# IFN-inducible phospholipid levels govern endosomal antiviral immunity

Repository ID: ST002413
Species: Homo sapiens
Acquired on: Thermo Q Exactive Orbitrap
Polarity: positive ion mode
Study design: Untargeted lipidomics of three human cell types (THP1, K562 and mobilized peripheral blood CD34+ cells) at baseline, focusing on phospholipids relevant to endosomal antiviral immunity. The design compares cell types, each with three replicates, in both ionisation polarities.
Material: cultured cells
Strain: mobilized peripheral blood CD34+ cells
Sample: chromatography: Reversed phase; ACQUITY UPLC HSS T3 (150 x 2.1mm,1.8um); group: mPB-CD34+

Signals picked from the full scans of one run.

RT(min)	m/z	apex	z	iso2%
11.31	1110.8423	1.1e4	-	-
11.31	600.5561	7.7e4	1	-
11.31	359.2403	6.3e4	-	-
11.31	753.6718	5.3e4	1	-
11.31	970.7222	3.0e4	-	-
11.31	732.7224	2.4e4	-	-
11.31	883.7340	2.1e4	1	-
11.31	298.2378	1.9e4	-	-
11.31	197.2106	1.3e4	-	-
11.31	150.1278	1.3e4	-	-
11.31	132.1450	1.3e4	-	-
11.31	332.3310	1.2e4	-	-
11.31	292.8759	1.2e4	-	-
11.31	235.2504	1.1e4	-	-
11.31	300.2896	1.1e4	-	-
11.31	175.9547	9.4e3	-	-
11.31	400.3501	8.7e3	-	-
11.34	838.6256	7.4e4	1	-
11.34	724.7174	5.5e4	1	-
11.34	717.6001	5.3e4	1	-
11.34	680.6913	3.8e4	-	-
11.34	1031.6913	2.3e4	-	-
11.34	684.6487	2.0e4	-	-
11.34	441.2611	2.0e4	-	-
11.34	846.7277	1.7e4	-	-
11.34	174.1490	1.2e4	-	-
11.34	189.1386	9.4e3	-	-
11.34	285.2425	9.1e3	-	-
11.34	449.1488	2.3e4	-	-
11.34	743.6168	2.2e4	-	-
11.34	155.2096	1.7e4	-	-
11.34	911.6672	1.5e4	-	-
11.34	141.1866	1.4e4	-	-
11.34	231.2513	1.0e4	-	-
11.34	441.3208	9.5e3	-	-
11.37	242.1750	4.8e4	-	-
11.37	152.1071	1.3e4	-	-
11.37	918.7683	1.0e4	-	-
11.37	282.2791	8.9e3	-	-
11.37	856.7230	1.0e5	1	23
11.37	764.6760	9.6e4	1	-
11.37	892.7451	5.2e4	-	-
11.37	850.6981	3.3e4	-	-
11.37	845.7262	3.1e4	-	-
11.37	971.7239	2.8e4	-	-
11.37	249.1851	2.2e4	-	-
11.37	141.1853	1.9e4	-	-
11.37	897.7491	1.7e4	1	-
11.37	310.3103	1.6e4	-	-
11.37	313.1434	1.5e4	-	-
11.37	266.2114	1.4e4	-	-
11.37	988.6417	1.4e4	-	-
11.37	215.9785	1.2e4	-	-
11.37	127.1630	8.9e3	-	-
11.40	726.6605	8.6e4	1	-
11.40	367.3360	2.2e4	-	-
11.40	803.6790	2.1e4	-	-
11.40	929.6768	1.7e4	1	-
11.40	700.5709	1.4e4	-	-
11.40	1225.9314	1.3e4	-	-
11.40	158.1176	9.7e3	-	-
11.40	790.6916	4.2e4	1	-
11.40	169.1774	2.5e4	-	-
11.40	1129.3150	1.2e4	-	-
11.40	216.1959	1.0e4	-	-
11.42	752.6760	7.0e4	-	-
11.42	614.5717	3.9e4	1	-
11.42	213.1961	3.7e4	-	-
11.42	698.6646	3.7e4	-	-
11.42	441.3938	1.4e4	-	-
11.42	156.1021	1.1e4	-	-
11.42	180.1747	1.0e4	-	-
11.43	133.0683	6.4e4	-	-
11.43	160.0969	3.1e4	-	-
11.43	399.3263	2.1e4	-	-
11.43	427.3783	1.8e4	-	-
11.43	917.7650	1.6e4	-	-
11.43	503.3773	1.5e4	-	-
11.43	1051.8781	1.4e4	-	-
11.43	724.6805	1.2e4	-	-
11.43	312.2531	1.2e4	-	-
11.43	270.2428	1.1e4	-	-
11.45	778.6917	7.6e4	1	-
11.45	1152.8894	3.7e4	1	-
11.45	159.1128	2.9e4	-	-
11.45	1030.6893	2.9e4	-	-
11.45	911.7654	2.2e4	1	-
11.45	910.6649	1.7e4	-	-
11.45	963.8294	1.1e4	-	-
11.45	887.7721	1.0e4	-	-
11.45	155.1070	9.8e3	-	-
11.45	230.1398	8.0e3	-	-
11.46	893.7479	3.6e4	1	-
11.46	270.2063	2.7e4	-	-
11.46	226.1802	2.7e4	-	-
11.46	1111.8441	1.0e4	-	-
11.48	144.1383	8.4e4	-	-
11.48	804.7100	4.0e4	1	-
11.48	745.6313	4.0e4	1	-
11.48	752.7484	3.9e4	1	-
11.48	712.6806	2.4e4	-	-
11.48	626.6078	2.2e4	1	-
11.48	467.4097	1.7e4	-	-
11.48	225.1486	1.5e4	-	-
11.48	824.7686	1.4e4	-	-
11.48	672.5412	8.9e3	-	-
11.49	960.8253	7.4e4	1	39
11.49	142.1360	6.5e4	-	-
11.49	141.1327	6.1e4	-	-
11.49	628.5873	4.3e4	1	-
11.49	708.7225	3.8e4	-	-
11.49	1074.9126	3.2e4	-	-
11.49	169.1627	3.0e4	-	-
11.49	425.2872	2.3e4	-	-
11.49	771.6473	2.3e4	-	-
11.49	1154.8924	1.9e4	-	-
11.49	1266.9759	1.9e4	1	73
11.49	200.1645	1.4e4	-	-
11.49	1033.8679	1.4e4	-	-
11.49	1050.8762	1.3e4	-	-
11.49	852.7008	1.3e4	-	-
11.49	415.2111	1.2e4	-	-
11.49	954.7122	1.1e4	-	-
11.51	884.7543	9.6e4	1	22
11.51	199.1805	6.2e4	-	-
11.51	1092.9229	3.8e4	1	54
11.51	169.1635	3.1e4	-	-
11.51	267.1953	2.5e4	-	-
11.51	183.1790	2.3e4	-	-
11.51	387.1801	2.2e4	-	-
11.51	952.7119	1.9e4	-	-
11.51	1076.9155	1.8e4	-	-
11.51	972.7240	1.7e4	-	-
11.51	531.4406	1.2e4	-	-
11.51	286.2376	1.1e4	-	-
11.52	383.3307	9.5e4	1	-
11.52	130.1228	4.9e4	-	-
11.52	550.6284	2.6e4	1	-
11.52	797.6624	2.6e4	-	-
11.52	213.1598	2.0e4	-	-
11.52	686.5563	1.6e4	-	-
11.52	227.1752	1.6e4	-	-
11.52	288.2534	1.5e4	-	-
11.52	1224.9288	1.4e4	-	-
11.52	197.2108	1.1e4	-	-
11.54	155.1609	7.1e4	-	-
11.54	141.1443	6.1e4	-	-
11.54	169.1774	2.8e4	-	-
11.54	244.1909	1.9e4	-	-
11.54	401.1593	1.6e4	-	-
11.54	455.4094	1.1e4	-	-
11.54	1276.0919	1.1e4	-	-
11.54	170.1615	1.1e4	-	-
11.55	174.1125	6.1e4	-	-
11.55	640.6240	3.2e4	1	-
11.55	145.1335	2.5e4	-	-
11.55	171.1765	2.3e4	-	-
11.55	1032.8651	1.8e4	-	-
11.55	953.7141	1.7e4	-	-
11.55	939.7966	1.3e4	-	-
11.55	271.2269	1.2e4	-	-
11.55	142.0863	8.2e3	-	-
11.57	844.7383	4.0e4	1	-
11.57	226.2167	3.1e4	-	-
11.57	726.6961	2.8e4	-	-
11.57	896.7916	2.8e4	1	-
11.57	185.1922	2.0e4	-	-
11.57	785.6623	1.6e4	-	-
11.57	1038.8033	1.1e4	-	-
11.58	170.1483	2.3e4	-	-
11.60	1075.9152	3.0e4	-	-
11.60	642.6030	2.9e4	1	-
11.60	155.1335	1.7e4	-	-
11.60	141.1206	1.4e4	-	-
11.60	420.3186	1.1e4	-	-
11.60	285.2424	1.0e4	-	-
11.60	666.6389	1.0e4	-	-
11.60	169.2314	7.7e3	-	-
11.61	832.7383	8.6e4	1	-
11.61	773.6621	3.2e4	-	-
11.61	284.2947	1.7e4	-	-
11.61	780.7784	1.4e4	-	-
11.61	370.2949	1.1e4	-	-
11.61	144.1747	8.7e3	-	-
11.61	283.1177	7.9e3	-	-
11.61	438.3789	7.7e3	-	-
11.63	799.6783	3.1e4	-	-
11.63	912.7850	2.9e4	1	-
11.63	142.1443	2.3e4	-	-
11.63	736.7533	1.9e4	-	-
11.63	858.7545	1.7e4	1	-
11.63	139.0502	1.2e4	-	-
11.63	979.8382	1.0e4	-	-
11.63	167.0340	9.4e3	-	-
11.63	483.4408	9.0e3	-	-
11.64	705.5821	4.1e4	-	-
11.64	741.6523	3.6e4	-	-
11.64	1275.0884	1.1e4	-	-
11.64	521.4567	9.7e3	-	-
11.64	417.3363	8.3e3	-	-
11.64	263.2370	8.0e3	-	-
11.64	895.7472	7.9e3	-	-
11.66	825.6938	3.0e4	1	-
11.66	654.6393	2.7e4	-	-
11.66	851.7013	2.6e4	-	-
11.66	155.1015	1.9e4	-	-
11.66	239.2482	1.1e4	-	-
11.66	803.6501	1.0e4	-	-
11.66	158.1176	9.2e3	-	-
11.66	875.7171	8.3e3	-	-
11.67	656.6182	3.7e4	1	-
11.67	787.6773	2.6e4	-	-
11.67	129.1104	2.0e4	-	-
11.67	509.4558	1.3e4	-	-
11.67	728.6033	9.9e3	-	-
11.67	127.0834	9.8e3	-	-
11.67	672.5407	8.8e3	-	-
11.67	169.1091	8.5e3	-	-
11.67	236.0122	7.1e3	-	-
11.69	926.7976	5.0e4	1	-
11.69	813.6941	2.2e4	-	-
11.69	887.7826	1.2e4	-	-
11.69	924.8238	7.3e4	1	-
11.69	668.6546	3.1e4	1	-
11.69	143.1454	3.0e4	-	-
11.69	183.1789	1.7e4	-	-
11.69	754.7273	1.6e4	-	-
11.72	141.1329	5.4e4	-	-
11.72	136.1121	2.7e4	-	-
11.72	132.1333	1.7e4	-	-
11.72	860.7692	7.7e4	1	-
11.72	183.1822	4.0e4	-	-
11.72	155.1628	3.0e4	-	-
11.72	670.6338	1.3e4	-	-
11.72	839.7095	1.2e4	-	-
11.72	295.2267	1.1e4	-	-
11.72	1164.9621	9.9e3	-	-
11.72	174.1278	9.1e3	-	-
11.75	801.6923	3.9e4	1	-
11.75	197.1974	2.9e4	-	-
11.75	523.4717	2.9e4	-	-
11.75	210.1966	2.7e4	-	-
11.75	817.6674	2.0e4	-	-
11.75	186.1490	1.5e4	-	-
11.75	213.2043	9.7e3	-	-
11.75	169.1796	9.1e3	-	-
11.75	257.2669	7.8e3	-	-
11.75	194.1541	7.5e3	-	-
11.75	141.1280	3.2e4	-	-
11.75	827.7093	2.3e4	1	-
11.75	549.4877	1.6e4	-	-
11.75	886.7850	1.4e4	-	-
11.75	978.8356	1.2e4	-	-
11.75	260.2585	7.6e3	-	-
11.78	900.8006	1.0e5	1	-
11.78	853.7277	1.8e4	-	-
11.78	266.2591	1.1e4	-	-
11.78	172.1696	1.1e4	-	-
11.78	688.5875	1.1e4	-	-
11.78	131.1181	5.6e4	-	-
11.78	143.1260	4.0e4	-	-
11.78	143.1543	3.4e4	-	-
11.78	285.2253	3.0e4	-	-
11.78	238.2277	2.6e4	-	-
11.78	369.3515	2.6e4	-	-
11.78	682.6704	2.4e4	1	-
11.78	252.2433	2.0e4	-	-
11.78	141.1853	2.0e4	-	-
11.78	684.6492	1.7e4	-	-
11.78	183.1936	1.3e4	-	-
11.78	376.2176	1.2e4	-	-
11.78	144.1747	1.1e4	-	-
11.78	235.2260	1.1e4	-	-
11.78	189.1386	1.1e4	-	-
11.78	127.1629	9.1e3	-	-
11.78	715.5900	8.9e3	-	-
11.78	940.8177	8.6e3	-	-
11.78	169.2310	8.3e3	-	-
11.81	141.1329	6.0e4	-	-
11.81	815.7096	2.9e4	1	-
11.81	537.4872	2.3e4	-	-
11.81	146.1176	2.0e4	-	-
11.81	140.1264	1.5e4	-	-
11.81	285.2426	9.4e3	-	-
11.81	952.8553	4.2e4	1	-
11.81	211.2169	2.4e4	-	-
11.81	831.6828	2.1e4	-	-
11.81	926.8158	2.1e4	-	-
11.81	954.8305	1.8e4	1	-
11.81	841.7252	1.4e4	-	-
11.81	197.1938	1.2e4	-	-
11.81	366.9756	1.1e4	-	-
11.81	141.1494	1.1e4	-	-
11.81	565.5189	9.5e3	-	-
11.81	133.0760	9.4e3	-	-
11.81	578.9036	8.1e3	-	-
11.83	198.1853	9.5e4	-	-
11.83	155.1486	7.3e4	-	-
11.83	155.1477	7.0e4	-	-
11.83	224.2122	6.1e4	-	-
11.83	212.2009	5.4e4	-	-
11.83	173.1285	3.8e4	-	-
11.83	185.1729	2.5e4	-	-
11.83	182.1540	7.6e3	-	-
11.84	888.8015	3.9e4	1	-
11.84	696.6861	3.4e4	1	-
11.84	242.2478	1.2e4	-	-
11.84	419.1702	7.7e3	-	-
11.86	141.0916	2.1e4	-	-
11.86	183.0782	1.8e4	-	-
11.86	186.1683	1.5e4	-	-
11.86	168.1495	1.5e4	-	-
11.86	170.1477	1.2e4	-	-
11.86	237.1849	1.0e4	-	-
11.86	214.2166	8.9e3	-	-
11.86	127.1124	7.7e3	-	-
11.87	551.5032	3.9e4	1	-
11.87	829.7250	3.2e4	1	-
11.87	845.6985	2.3e4	-	-
11.87	182.1653	2.1e4	-	-
11.87	855.7408	1.7e4	-	-
11.87	881.7568	1.6e4	-	-
11.87	163.0754	1.1e4	-	-
11.87	127.0831	8.8e3	-	-
11.87	169.1085	8.7e3	-	-
11.87	145.1417	8.3e3	-	-
11.89	196.1809	2.5e4	-	-
11.89	126.0916	1.7e4	-	-
11.89	917.8297	1.2e4	-	-
11.89	225.2155	9.8e3	-	-
11.89	239.1489	7.5e3	-	-
11.90	152.1435	3.0e4	-	-
11.90	132.1022	1.3e4	-	-
11.90	271.2268	1.1e4	-	-
11.90	155.1070	1.1e4	-	-
11.92	928.8319	1.5e4	1	-
11.92	452.3213	8.8e3	-	-
11.93	864.8010	9.4e4	1	-
11.93	710.7016	2.3e4	1	-
11.93	155.1666	1.2e4	-	-
11.93	843.7402	1.0e4	-	-
11.93	157.1547	9.3e3	-	-
11.93	629.5540	9.3e3	-	-
11.93	194.1541	7.9e3	-	-
11.95	183.1938	1.4e4	-	-
11.95	170.1613	9.6e3	-	-
11.95	202.1438	8.0e3	-	-
11.96	890.8169	4.4e4	1	-
11.96	916.8328	1.4e4	-	-
11.96	225.2324	1.2e4	-	-
11.96	186.1853	9.6e3	-	-
11.96	183.1017	7.1e3	-	-
11.98	155.1481	6.1e4	-	-
11.98	141.1332	5.5e4	-	-
11.98	160.1332	4.9e4	-	-
11.98	141.1459	3.8e4	-	-
11.98	141.1474	2.1e4	-	-
11.98	724.7176	2.0e4	1	-
11.98	982.8625	9.1e3	-	-
11.98	200.1839	7.5e3	-	-
11.98	285.2424	7.5e3	-	-
11.98	1164.9622	6.9e3	-	-
11.99	141.1338	4.5e4	-	-
11.99	169.1639	2.7e4	-	-
11.99	132.1342	1.3e4	-	-
11.99	680.4816	8.6e3	-	-
11.99	267.2318	6.8e3	-	-
11.99	276.2534	6.4e3	-	-
12.01	904.8321	9.6e4	1	-
12.01	155.2083	2.1e4	-	-
12.01	169.2310	7.7e3	-	-
12.01	157.0972	7.7e3	-	-
12.01	417.3358	7.0e3	-	-
12.01	224.1646	6.7e3	-	-
12.02	141.1852	1.7e4	-	-
12.02	930.8468	1.5e4	1	-
12.02	230.1397	8.2e3	-	-
12.02	455.4094	7.9e3	-	-
12.04	738.7326	2.3e4	-	-
12.04	199.1882	1.4e4	-	-
12.04	159.1573	7.6e3	-	-
12.04	142.1443	2.6e4	-	-
12.04	1389.1753	1.2e4	1	67
12.04	400.3501	9.1e3	-	-
12.04	235.1694	8.4e3	-	-
12.04	433.0041	6.3e3	-	-
12.07	866.8166	7.1e4	1	19
12.07	892.8323	2.9e4	1	-
12.07	155.1750	1.4e4	-	-
12.07	141.1566	1.2e4	-	-
12.07	127.1181	2.2e4	-	-
12.07	271.0505	1.2e4	-	-
12.07	282.2790	1.1e4	-	-
12.07	441.3204	9.9e3	-	-
12.07	249.2666	7.5e3	-	-
12.07	176.1435	6.2e3	-	-
12.10	918.8474	1.4e4	1	-
12.10	176.1645	5.5e3	-	-
12.10	235.9869	8.0e3	-	-
12.10	197.1537	7.5e3	-	-
